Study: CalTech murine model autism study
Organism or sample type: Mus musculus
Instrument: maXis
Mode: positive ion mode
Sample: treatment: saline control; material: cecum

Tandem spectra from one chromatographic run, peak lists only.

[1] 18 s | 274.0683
strong (>30%): 274.0680 159.0267
medium (5-30%): 272.1122 272.1659 130.0906 84.0819 183.0815 156.0233 258.1354 194.0909 116.0699 147.1140 155.0714 187.0439 110.0975 137.0510 177.0851 212.0576

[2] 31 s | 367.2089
strong (>30%): 204.0866 236.1127 186.0742 144.0658 126.0560
medium (5-30%): 138.0555 205.0933 168.0671 219.1360 237.1166 365.1923 147.0742 348.0993 97.0295
weak (<5%): 139.0326 365.0995 156.0810 311.1562

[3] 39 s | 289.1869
strong (>30%): 289.1856 272.1625 86.0964 176.1000 115.0896
medium (5-30%): 159.0781 114.0723 209.0942 157.1320 116.0698 187.1084 254.7703 273.0621 84.0834 171.1503 142.1233 201.1274 127.0462

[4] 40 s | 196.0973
strong (>30%): 196.0950
medium (5-30%): 96.0452 179.0846 168.9645 191.0114 187.1415 136.9584 172.0961 130.0856 181.0591 186.0727 126.0335 173.9846 138.0562 151.1206 101.0637
weak (<5%): 156.0945 190.0386

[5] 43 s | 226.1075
strong (>30%): 226.1077
medium (5-30%): 166.0850 122.0246 112.0569 221.0855 132.0762 131.0511 97.0283 191.0222 204.9118 158.0366 166.0470 182.0762 190.0624 180.0759 221.1225 179.0546 85.0649

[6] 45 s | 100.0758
strong (>30%): 100.0757
medium (5-30%): 83.1184

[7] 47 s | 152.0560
strong (>30%): 152.0549
medium (5-30%): 97.0331 149.0354 128.0259 131.0205 135.0326
weak (<5%): 131.0575 142.9808 127.9909 97.9915 116.9319

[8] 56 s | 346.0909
strong (>30%): 136.0614
medium (5-30%): 166.0854 292.0299 329.1826 246.1465 299.1395 329.1005 213.1624 167.0896 118.0917 206.1068 339.1527 344.1407 113.9326 227.1068 281.0048 133.0575 330.1657

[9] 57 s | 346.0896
strong (>30%): 136.0617
medium (5-30%): 81.0366 230.1075 137.0645 344.1619 344.2459 229.1153 143.1204 148.1134 182.0441 206.0557 271.9990 107.0501 133.0922 277.0281 308.1129 261.1285 284.9535

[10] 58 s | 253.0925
strong (>30%): 137.0463
medium (5-30%): 136.0636 253.0934 120.0797 144.0430 138.0473
weak (<5%): 244.0333 164.0714 112.0423 234.1281 135.0682 111.0449 181.0169 194.0841 109.0486 235.0643 126.0518 172.1094

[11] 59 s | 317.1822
strong (>30%): 315.1676 261.1236 315.1065 300.1532 186.0907 189.1225 172.0957 229.1186
medium (5-30%): 200.1457 147.0784 233.1296 114.0627 145.0910 203.1440 155.0785 315.6594 173.1217 281.1509

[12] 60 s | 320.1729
strong (>30%): 320.1729 261.1211
medium (5-30%): 200.0970 318.1705 262.1321 318.0999 115.0836 219.0607 119.0508 187.0643 300.1131 305.1625 255.1364 138.0233 247.1393 136.0689 187.9846 216.1040

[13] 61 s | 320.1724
strong (>30%): 320.1710 261.1214
medium (5-30%): 318.1185 318.1709 318.2074 292.1268 302.1650 118.0841 120.0826 170.0524 173.1341 160.0750 292.0506 255.0458 205.0952 134.0559 225.1179 170.0304

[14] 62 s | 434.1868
strong (>30%): 434.1886
medium (5-30%): 201.0706 416.1777 257.2035 166.0658 392.1772 233.1463 323.1644 182.0894 166.0849 159.0392 252.0728 418.1614 226.9982 347.1549 216.0965 296.1260
weak (<5%): 138.0483

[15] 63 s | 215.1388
strong (>30%): 215.1357 98.0650 132.9046 198.8538 116.0716 197.0457 196.0941 175.0808 144.0786 144.0986
medium (5-30%): 170.0944 198.1167 136.0879 189.0591 114.0924 206.9820

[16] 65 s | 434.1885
strong (>30%): 434.1892
medium (5-30%): 169.0973 240.1666 159.0626 152.0602 432.1385 201.0680 392.1863 166.0883 235.0591 374.1786 294.0935 172.0779 269.1167 406.3234 416.1776 405.7697 207.0916

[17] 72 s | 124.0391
strong (>30%): 124.0396
medium (5-30%): 90.0212

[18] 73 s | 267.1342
strong (>30%): 120.0821 153.0402
medium (5-30%): 150.0784 156.0816 152.0583 86.0958 198.1312 132.0724 134.0622 222.1192 163.1236 251.0968 234.0325 250.1177 120.0335 165.0989 264.0432 191.0809

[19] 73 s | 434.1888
strong (>30%): 434.1882
medium (5-30%): 169.0959 201.0709 323.1565 233.1538
weak (<5%): 267.1778 159.0642 347.1540 393.1818 417.1907 416.1802 174.0017 189.1210 319.0204 257.1986 314.1765 331.1648 323.1295

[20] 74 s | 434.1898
strong (>30%): 434.1885
medium (5-30%): 201.0680 169.0952 416.1744 392.1784
weak (<5%): 173.0764 257.1953 306.1290 432.2362 323.1592 183.1140 333.1378 170.1204 222.1591 263.0941 432.1621 181.1293 252.0681

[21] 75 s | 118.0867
strong (>30%): 118.0869
medium (5-30%): 106.9926

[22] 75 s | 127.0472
strong (>30%): 127.0505
medium (5-30%): 84.9597 109.0187 82.0606 110.0235

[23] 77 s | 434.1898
strong (>30%): 434.1905
medium (5-30%): 201.0706 169.0950 416.1733
weak (<5%): 417.1667 393.1765 127.0839 392.1774 418.1744 240.1694 138.0566 183.1124 202.0724 272.1579 432.2224 217.0486 205.2256 306.1410

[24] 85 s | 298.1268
strong (>30%): 280.1207 296.1599 166.0692 262.1086 152.0573
medium (5-30%): 298.1261 120.0796 239.1020 234.1060 86.0983 129.1013 110.0632 144.0782 121.0889 168.0670 174.0931 192.1048 235.1136

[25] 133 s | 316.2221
strong (>30%): 185.1281 86.0975 157.1344
medium (5-30%): 316.2215 132.1018 203.1346 186.1270 245.1879 314.1470 314.2068 120.0790 298.2132
weak (<5%): 146.0652 298.1564 169.1345 204.1403 134.0438 136.0763

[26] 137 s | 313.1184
strong (>30%): 313.1176 185.1279 126.0560 86.0965 188.0700 157.1325
medium (5-30%): 194.1194 311.1311 146.0589 311.1925 311.1580 138.0543 118.0639 130.0889 130.0639 245.1882 184.0554 203.1374

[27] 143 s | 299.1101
strong (>30%): 299.1081 134.0945 297.1773
medium (5-30%): 86.1004 120.0825 297.1349 297.2187 184.1079 207.1131 279.1196 141.1025 223.1092 195.1101 222.0852 116.0709 87.0994 235.1436 255.1269

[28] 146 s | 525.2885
strong (>30%): 525.2891
medium (5-30%): 86.0970 522.2776 523.2768 120.0841
weak (<5%): 523.2312 136.0755 129.1010 522.1619 251.1173 84.0791 186.0867 235.1067 187.1042 522.2067 128.0726 213.1265 243.1355

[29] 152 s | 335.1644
strong (>30%): 205.0991 120.0820
medium (5-30%): 177.1007 317.1557 206.1030 86.0972 333.1537 128.0702 149.0730 178.1034 84.0814 335.1656 121.0854 116.0695 173.1352 134.0624 205.1329 279.1736

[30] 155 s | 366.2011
strong (>30%): 173.1301 120.0814 364.1847 276.2125 86.0972 322.2145 219.1355 198.0888 323.2230 277.2023 84.0812 364.1430 144.0790 201.1265 110.0691 207.0983 349.2165 129.1015

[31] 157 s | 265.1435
strong (>30%): 265.1420
medium (5-30%): 149.0969 159.1142 121.0994 157.0979 147.0809 79.0545 165.1389 247.1293 171.1167 178.0162 249.1514 86.0958 203.0704 142.0776 175.1083 151.0127 175.0655

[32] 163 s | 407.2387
strong (>30%): 287.1962 407.2363 128.1062
medium (5-30%): 323.1987 245.1843 86.0979 405.2176 116.0705 136.0779 230.1406 288.1956 156.0779 157.1375 353.2209 387.1826 84.0825 371.2143 405.2674

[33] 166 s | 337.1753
strong (>30%): 182.0816 164.0706
medium (5-30%): 136.0791 120.0794 299.1924 335.1944 124.0742 335.2409 176.0717 183.0871 327.1844 119.0891 274.1472 86.0971 130.0661 131.0880 335.1630 318.1841

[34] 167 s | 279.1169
strong (>30%): 231.1107 86.0966
medium (5-30%): 166.0871 120.0826 232.1151 203.1174 175.0851 87.0986 217.0978 81.0691 186.0861
weak (<5%): 156.0749 231.0791 137.0782 266.8034 107.0491 209.1269 232.1770

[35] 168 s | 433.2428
strong (>30%): 229.1540
medium (5-30%): 120.0817 433.2419 86.0977 230.1593 177.1033 116.0682 263.1413 159.0904 431.2112 257.1352 129.1016 183.1511 416.2175 431.1722 229.1105
weak (<5%): 147.1109 135.9668

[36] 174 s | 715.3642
strong (>30%): 715.3613 712.3034 229.1559 86.0981 173.0927 489.2057 713.4335 713.3448 713.3842 213.1579 360.1595 711.8860
medium (5-30%): 215.1416 229.1190 201.1253 713.0151 598.3522 181.0986

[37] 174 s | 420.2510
strong (>30%): 180.1018 303.1705
medium (5-30%): 304.1689 124.0744 418.1821 120.0812 418.2600 420.2567 86.0990 200.1099 116.0727 181.1028 245.1331 400.2446 196.1065 305.1889 336.1276
weak (<5%): 343.1508

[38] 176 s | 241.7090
strong (>30%): 145.1017 223.1350 177.0570 159.1130 233.1999 194.1487 112.0734 178.0390 240.1256 201.0968 106.0943 153.8376 156.0964 215.1101 220.1612 211.1550 234.2015 199.1471

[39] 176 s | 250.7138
strong (>30%): 242.2132 233.1951 159.1176 250.7150 205.1672 231.1367
medium (5-30%): 169.0392 232.1425 234.1890 149.1329 95.0869 173.1511 192.1597 249.0612 242.1176 81.0681 157.0957 165.0949

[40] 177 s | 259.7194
strong (>30%): 242.2101 251.2151 233.1963 259.7222 119.0870
medium (5-30%): 159.1145 225.1294 199.1473 221.1773 84.0448 240.0642 177.0878 228.0737 106.0962 186.1734 126.0941 173.0562 187.1649

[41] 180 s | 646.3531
strong (>30%): 646.3557 316.1649 120.0815 86.0950 213.1586
medium (5-30%): 201.1249 644.3325 185.1672 171.1136 84.0816 644.2877 298.1493 643.3655 209.1319 283.1384 312.1442 301.1164 116.0731

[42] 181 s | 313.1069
strong (>30%): 295.0988 253.0826 225.0922 298.1506 311.1518
medium (5-30%): 171.1091 149.0581 119.0477 197.1118 231.0812 297.1079 125.0981 311.0981 86.0984 155.1193 247.0916 175.0898 226.0947

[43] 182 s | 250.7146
strong (>30%): 242.2132 233.1951 177.1274 185.1506 249.0698 249.1531 231.1459 81.0711
medium (5-30%): 156.0734 159.1241 222.1530 203.1281 222.1957 233.1698 172.1382 242.1575 205.1482 187.0690

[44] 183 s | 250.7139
strong (>30%): 250.7154 242.2106 242.0976 159.1152 233.1969 163.8115 161.1334 121.1016 240.0476 232.0765 218.1072 233.1564
medium (5-30%): 190.0614 177.1262 232.1656 114.0767 187.0178 197.1455

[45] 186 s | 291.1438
strong (>30%): 101.0606
medium (5-30%): 289.2061 177.0950 275.1379 139.1101 116.0693 271.2043 251.2649 161.1360 191.1487 141.0937 244.1434 243.1750 147.0861 172.1224 244.8014 254.0338 137.0535

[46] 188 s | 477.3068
strong (>30%): 265.1537 477.3028 213.1602 312.2281 185.1650 86.0967
medium (5-30%): 120.0813 475.2985 166.0853 475.2339 266.1555 201.1213 214.1602 279.1735 474.9218 313.2307 130.0525 229.1541

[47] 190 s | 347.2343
strong (>30%): 313.2317 311.2094 293.2055 329.2127 345.1157 347.2311 253.1963 295.2315 277.1993 206.0831 324.1491 330.2168 193.1203 345.1658 114.0729 159.1195 166.1600 213.1677

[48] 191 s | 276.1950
strong (>30%): 276.1977
medium (5-30%): 176.1460 205.1605 177.1694 223.1653 160.1854 274.2018 118.0666 243.9642 241.1867 150.0556 235.1589 258.1434
weak (<5%): 154.0195 258.1075 199.1486 252.2034 160.1165

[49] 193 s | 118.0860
strong (>30%): 118.0875
medium (5-30%): 100.0767

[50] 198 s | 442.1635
strong (>30%): 148.1111 235.1438 177.0545 180.1013 149.1148
medium (5-30%): 86.0944 442.1591 136.0748 440.2844 440.1647 129.1028 440.1449 187.0722 145.0259 262.1665 149.0658 93.0676 275.1981

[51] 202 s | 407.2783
strong (>30%): 353.2486 371.2557 270.1990 405.2579 86.0965
medium (5-30%): 235.0607 253.1924 291.1224 335.2398 124.0750 370.2126 271.2025 271.1709 131.0868 175.1261 389.2745 96.0467 271.1082

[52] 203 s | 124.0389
strong (>30%): 124.0409
medium (5-30%): 84.9626 112.0255

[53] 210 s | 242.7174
strong (>30%): 234.2025 241.1742 79.0583 91.0541 146.1679 149.1395 165.1294 218.0302 93.0720 214.1233 239.0480 114.0925 125.0998 229.1282 162.1476 235.1153 109.0973 193.1639

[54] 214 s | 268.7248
strong (>30%): 242.2106 233.1966
medium (5-30%): 250.7159 251.2148 254.2010 239.1745 213.1647 168.1398 173.1340 147.1168 199.1490 146.1627 114.0885 179.1485 197.1363 107.0875 211.1504 175.1507

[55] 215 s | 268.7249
strong (>30%): 242.2108 233.1971
medium (5-30%): 179.1497 178.1406 199.1467 107.0874 168.1382 251.2103 185.1348 186.1545 145.1000 205.1620
weak (<5%): 105.0687 239.1811 147.1177 170.1399 79.0540 161.1345

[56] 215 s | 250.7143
strong (>30%): 233.1941 242.2132
medium (5-30%): 234.1833 205.1680 83.0866 147.1141 215.1898 196.0788 182.1718 227.1824 237.1637 109.1044 242.1763 249.1720 172.1465 192.1507 200.1502 130.0741

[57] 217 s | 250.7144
strong (>30%): 242.2090 233.1948
medium (5-30%): 129.1377 145.1019 83.0866 154.1202 173.1367 168.1375 198.1657 185.1518 119.0871 172.1214 205.1576 179.1483 139.1202 201.1611 231.1190 149.0551

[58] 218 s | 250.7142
strong (>30%): 242.2118 233.1951
medium (5-30%): 187.1508 199.1488 234.2042 239.1744 185.1276 211.0739 83.0864 183.1275 175.1420 129.0709 249.1446
weak (<5%): 147.1174 126.0253 107.0848 242.1650 180.0687

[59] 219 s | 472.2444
strong (>30%): 472.2445 180.1016 347.1595 303.1697
medium (5-30%): 181.1048 348.1666 304.1745
weak (<5%): 124.0749 168.0656 469.3076 470.3036 120.0821 138.0920 162.0911

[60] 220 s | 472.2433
strong (>30%): 180.1013 472.2421 303.1696 347.1577
medium (5-30%): 181.1050 168.0636 124.0777 348.1643 470.2876 304.1751
weak (<5%): 187.1057 147.1188 138.0926 470.2527 469.2863 470.2206 304.1399 469.3401

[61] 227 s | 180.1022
strong (>30%): 180.0999
medium (5-30%): 162.0885 168.0686 145.0352 93.0714 120.0799 146.9632 121.0861 161.0940 162.0725

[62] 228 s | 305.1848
strong (>30%): 180.1015
medium (5-30%): 147.1156 181.1028 124.0773 277.7144 133.0323 144.1022 285.7069 182.1186 233.1126 175.1530 113.0564 95.0899 145.1105 133.0853 255.0678 214.1462 227.1117

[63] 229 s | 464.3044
strong (>30%): 464.3047 462.2663
medium (5-30%): 445.2950 86.0971 429.3025 411.2903 145.1018 211.1469 181.1281 412.2629 237.1673 343.1814 428.2823 443.2446 174.0557 188.0713 293.1980 361.2095

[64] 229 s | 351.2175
strong (>30%): 349.2616 119.0873 333.1881 285.1899 289.1350 303.1471 290.2094 349.1234 244.1450 146.0946 207.1115 299.1392 227.0991 327.1660 291.2104 217.1196 175.0732 277.2220

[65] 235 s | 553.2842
strong (>30%): 553.2882 455.3152 551.2914 173.1335
medium (5-30%): 550.3268 86.0968 145.1007 199.1482 95.0855 550.3746 217.1222 131.0843 187.1426 437.2970 159.1180 291.1730 551.3665 123.1172

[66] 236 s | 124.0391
strong (>30%): 124.0391
weak (<5%): 81.0720

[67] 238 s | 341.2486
strong (>30%): 341.2496
medium (5-30%): 281.2278 231.1352 86.0954 182.1006 321.2469 81.0731 281.1562 322.1218 312.6931 339.2602 251.1770 145.1014 185.1369 202.1914 241.1721 106.0769 107.0857

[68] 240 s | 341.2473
strong (>30%): 341.2487
medium (5-30%): 159.1187 133.1002 215.1761 281.2216 305.2343 214.1684 324.2471 213.1638 255.1899 328.1723 145.1024 319.1651 120.0798 121.0945 128.0639 139.0355 185.1340

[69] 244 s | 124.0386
strong (>30%): 124.0394
weak (<5%): 80.0503 113.9696 97.9889

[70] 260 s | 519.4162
strong (>30%): 519.4158
medium (5-30%): 394.3106 430.3389 504.2751 501.4078 412.3229 448.3427
weak (<5%): 121.1018 431.3348 483.3273 159.1188 439.3287 516.2911 119.0862 337.2514 423.3291 486.2711 355.2604

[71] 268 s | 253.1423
strong (>30%): 253.1420
medium (5-30%): 250.1343 112.0770 188.0240 123.1180 179.1425 218.0476 223.1201 202.1385 231.1119 210.1590 240.1235 203.1058 225.0529 172.9771 220.1143 79.0562 229.1561

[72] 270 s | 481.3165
strong (>30%): 427.2849 479.3063 463.3126 445.2927 253.1937 409.2714 104.1083
medium (5-30%): 255.2133 147.1186 311.2370 478.3372 287.1977 271.2033 157.1030 479.2629 427.2451 79.0532 479.2216

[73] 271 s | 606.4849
strong (>30%): 606.4842
medium (5-30%): 180.1025 588.4764 301.1631 589.2932 604.3182 291.1715 303.1656 480.2259 603.4059 569.3455 570.4655 128.1156 230.1169 340.1377 589.4738 86.0970 268.0196

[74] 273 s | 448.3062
strong (>30%): 448.3049
medium (5-30%): 429.3001 446.3074 347.1886 446.2585 329.1815 411.2915 373.2755 152.0562 311.1693 428.2677 289.2187 287.2028 412.2933 430.2976 160.1197 275.1228 393.2720
